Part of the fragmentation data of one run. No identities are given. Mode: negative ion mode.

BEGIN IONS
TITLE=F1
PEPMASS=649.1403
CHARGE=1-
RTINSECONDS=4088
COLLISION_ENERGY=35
605.283 100
631.134 4
END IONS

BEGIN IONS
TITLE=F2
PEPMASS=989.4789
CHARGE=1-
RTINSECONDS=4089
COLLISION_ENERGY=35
309.287 100
595.412 19
635.453 9
732.494 7
739.460 6
785.246 8
869.256 7
880.990 51
901.076 7
927.654 17
932.337 4
942.895 15
945.281 32
952.986 17
955.255 18
971.045 25
971.650 13
END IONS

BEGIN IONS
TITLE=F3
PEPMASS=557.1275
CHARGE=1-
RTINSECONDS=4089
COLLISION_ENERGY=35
349.260 3
471.156 5
513.089 100
END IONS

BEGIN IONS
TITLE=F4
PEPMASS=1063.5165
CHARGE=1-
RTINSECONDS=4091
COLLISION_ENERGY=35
309.065 55
350.307 3
751.154 15
787.455 10
921.541 4
933.300 9
939.003 5
945.561 3
969.127 4
975.269 5
983.437 5
1001.237 51
1009.290 6
1015.886 8
1019.208 9
1027.518 27
1044.427 5
1045.280 100
END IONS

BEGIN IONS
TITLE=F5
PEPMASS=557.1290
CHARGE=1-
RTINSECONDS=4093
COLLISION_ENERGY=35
513.161 100
END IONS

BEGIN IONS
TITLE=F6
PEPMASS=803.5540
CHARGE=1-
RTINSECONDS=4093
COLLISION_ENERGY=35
617.311 3
735.036 3
743.503 100
757.659 6
759.256 5
767.488 3
780.379 4
785.416 20
END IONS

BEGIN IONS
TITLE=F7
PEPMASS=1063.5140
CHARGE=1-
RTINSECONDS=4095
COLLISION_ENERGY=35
308.972 70
377.290 16
667.057 6
682.849 8
733.351 5
743.030 6
861.458 6
897.452 5
932.397 6
933.543 10
983.413 11
989.085 8
1001.497 50
1016.921 9
1019.229 9
1027.307 14
1037.645 19
1045.243 100
END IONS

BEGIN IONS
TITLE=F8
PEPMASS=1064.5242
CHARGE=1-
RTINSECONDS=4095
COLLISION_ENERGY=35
309.035 38
351.236 4
377.145 5
733.774 7
775.480 5
788.112 13
904.183 11
933.521 5
934.152 5
968.028 5
984.715 4
1002.341 58
1010.278 4
1018.207 12
1020.371 16
1027.775 17
1028.418 31
1046.192 100
END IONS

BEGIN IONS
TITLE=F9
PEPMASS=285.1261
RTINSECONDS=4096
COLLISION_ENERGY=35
154.964 6
169.205 5
197.176 3
223.194 11
231.214 3
241.168 100
249.313 4
254.777 6
267.241 96
268.069 3
269.149 72
270.168 8
END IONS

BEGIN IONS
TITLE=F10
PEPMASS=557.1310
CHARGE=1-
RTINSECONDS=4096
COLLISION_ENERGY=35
348.942 4
471.133 4
494.429 3
513.175 100
END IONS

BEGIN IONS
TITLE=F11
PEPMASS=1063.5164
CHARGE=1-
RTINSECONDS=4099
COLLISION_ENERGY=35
309.062 50
377.077 5
733.433 5
751.213 10
787.542 4
793.417 5
933.438 10
941.455 6
951.974 4
961.336 4
969.141 5
983.368 37
1001.477 46
1009.281 7
1019.504 11
1020.154 6
1027.259 31
1045.332 100
END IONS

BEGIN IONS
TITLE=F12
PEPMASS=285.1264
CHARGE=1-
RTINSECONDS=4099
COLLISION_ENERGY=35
223.173 5
239.098 7
240.263 5
241.177 31
243.924 5
255.182 4
257.149 5
267.081 100
269.053 63
270.067 5
END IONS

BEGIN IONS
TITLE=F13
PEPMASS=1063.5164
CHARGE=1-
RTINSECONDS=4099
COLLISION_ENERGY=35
309.098 72
310.145 8
524.166 6
535.137 8
726.543 12
872.234 7
904.623 8
915.366 9
933.098 8
934.650 19
941.310 9
984.326 7
1001.507 15
1002.597 50
1020.296 50
1023.814 5
1028.392 31
1046.342 100
END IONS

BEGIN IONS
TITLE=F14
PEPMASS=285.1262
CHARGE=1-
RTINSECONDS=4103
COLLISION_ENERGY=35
153.049 4
217.012 6
223.214 6
241.239 59
256.967 5
267.108 100
269.150 51
END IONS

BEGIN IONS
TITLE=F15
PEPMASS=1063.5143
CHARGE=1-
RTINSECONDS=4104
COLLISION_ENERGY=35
308.345 15
309.184 70
310.087 11
751.073 32
770.258 13
780.543 17
788.428 29
934.532 10
936.636 19
999.698 12
1002.244 72
1002.882 12
1010.362 15
1020.114 92
1028.459 65
1045.093 19
1045.787 44
1046.429 100
END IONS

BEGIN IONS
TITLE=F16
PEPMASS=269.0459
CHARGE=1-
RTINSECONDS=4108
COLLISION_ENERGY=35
149.023 12
151.095 8
159.042 5
181.104 6
183.022 12
185.085 5
197.060 10
199.060 4
201.082 24
223.021 9
225.102 100
226.131 8
227.088 15
241.070 3
251.038 20
269.048 80
END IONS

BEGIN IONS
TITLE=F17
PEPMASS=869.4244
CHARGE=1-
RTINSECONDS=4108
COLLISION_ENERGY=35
269.227 13
505.268 25
531.505 7
549.221 5
619.349 5
637.217 4
737.218 22
738.155 4
763.285 6
781.328 100
807.468 8
825.356 17
851.406 8
END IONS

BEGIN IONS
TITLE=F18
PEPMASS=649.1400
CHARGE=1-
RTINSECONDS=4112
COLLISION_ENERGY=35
584.596 4
605.182 100
626.949 7
END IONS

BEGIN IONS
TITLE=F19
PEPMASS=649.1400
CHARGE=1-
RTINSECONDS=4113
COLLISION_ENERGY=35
290.929 6
313.216 4
363.424 4
473.277 5
479.933 4
495.133 7
505.424 6
548.269 5
578.930 4
587.649 4
588.854 5
591.405 4
599.869 4
604.406 10
606.108 100
607.066 7
617.450 6
632.255 9
END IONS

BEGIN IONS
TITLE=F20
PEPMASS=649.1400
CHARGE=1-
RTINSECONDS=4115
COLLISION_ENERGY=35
589.528 5
605.184 100
END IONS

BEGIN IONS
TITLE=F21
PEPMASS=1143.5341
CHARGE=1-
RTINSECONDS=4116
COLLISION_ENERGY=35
823.321 5
849.340 4
867.523 88
868.275 10
969.430 4
995.829 3
1013.458 61
1081.426 3
1099.502 5
1125.448 100
END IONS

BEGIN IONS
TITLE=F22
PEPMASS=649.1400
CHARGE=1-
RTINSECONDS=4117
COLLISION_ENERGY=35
451.144 4
455.785 8
464.108 4
473.738 14
554.395 8
565.334 7
578.598 4
586.010 5
587.405 8
589.668 7
592.580 4
603.690 15
604.573 9
606.179 100
608.188 4
613.440 5
631.187 19
632.539 10
END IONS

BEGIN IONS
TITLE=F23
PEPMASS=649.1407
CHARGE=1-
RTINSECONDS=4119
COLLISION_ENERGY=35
605.193 100
630.788 3
END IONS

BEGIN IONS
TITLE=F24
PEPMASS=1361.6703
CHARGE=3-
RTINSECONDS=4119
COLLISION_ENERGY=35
712.103 61
1019.239 61
1174.072 44
1215.098 46
1239.157 44
1271.592 100
1299.496 51
1347.562 18
END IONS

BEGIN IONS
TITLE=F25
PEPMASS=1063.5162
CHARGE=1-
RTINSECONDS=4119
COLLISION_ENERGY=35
309.134 77
377.231 16
691.236 31
696.225 6
898.626 8
933.284 8
953.217 20
969.139 6
983.395 11
1001.360 100
1003.915 6
1019.418 50
1027.450 32
1035.722 7
1041.067 23
1044.940 70
1045.566 49
1048.843 22
END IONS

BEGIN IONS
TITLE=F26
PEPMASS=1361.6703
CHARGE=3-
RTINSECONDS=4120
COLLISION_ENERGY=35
563.254 78
725.443 38
1316.907 18
1343.936 100
1345.321 65
END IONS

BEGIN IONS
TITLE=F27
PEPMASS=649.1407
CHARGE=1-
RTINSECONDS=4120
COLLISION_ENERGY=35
325.132 6
375.763 4
413.386 5
464.412 5
473.458 13
529.586 4
563.355 9
582.196 8
586.179 4
586.869 4
587.500 21
588.675 5
593.935 8
603.761 5
604.411 32
606.217 100
612.542 7
632.042 14
END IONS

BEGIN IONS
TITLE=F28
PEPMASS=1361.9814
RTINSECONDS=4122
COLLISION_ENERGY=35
1119.700 67
1147.212 22
1163.951 100
1165.335 22
1239.629 97
1293.456 42
1317.145 71
END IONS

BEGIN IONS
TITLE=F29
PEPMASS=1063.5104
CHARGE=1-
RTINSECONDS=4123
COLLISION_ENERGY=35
309.167 57
377.310 15
487.353 8
668.006 6
717.436 11
725.413 20
801.533 14
853.411 7
882.650 7
913.411 7
965.834 9
983.556 8
1001.606 91
1003.539 13
1017.126 7
1019.361 100
1027.655 21
1045.351 86
END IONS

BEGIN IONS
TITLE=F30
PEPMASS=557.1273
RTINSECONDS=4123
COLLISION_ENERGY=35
471.053 3
511.134 3
513.088 100
END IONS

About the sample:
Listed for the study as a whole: Petroselinum crispum, blank sample
Acquired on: LTQ-FT (Thermo Fisher Scientific)
Sample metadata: organism: Petroselinum crispum; tissue: shoot; treatment: greenhouse grown, 15N labeled; cultivar: Paramount
Study: LC-MS analysis of parsley
Repository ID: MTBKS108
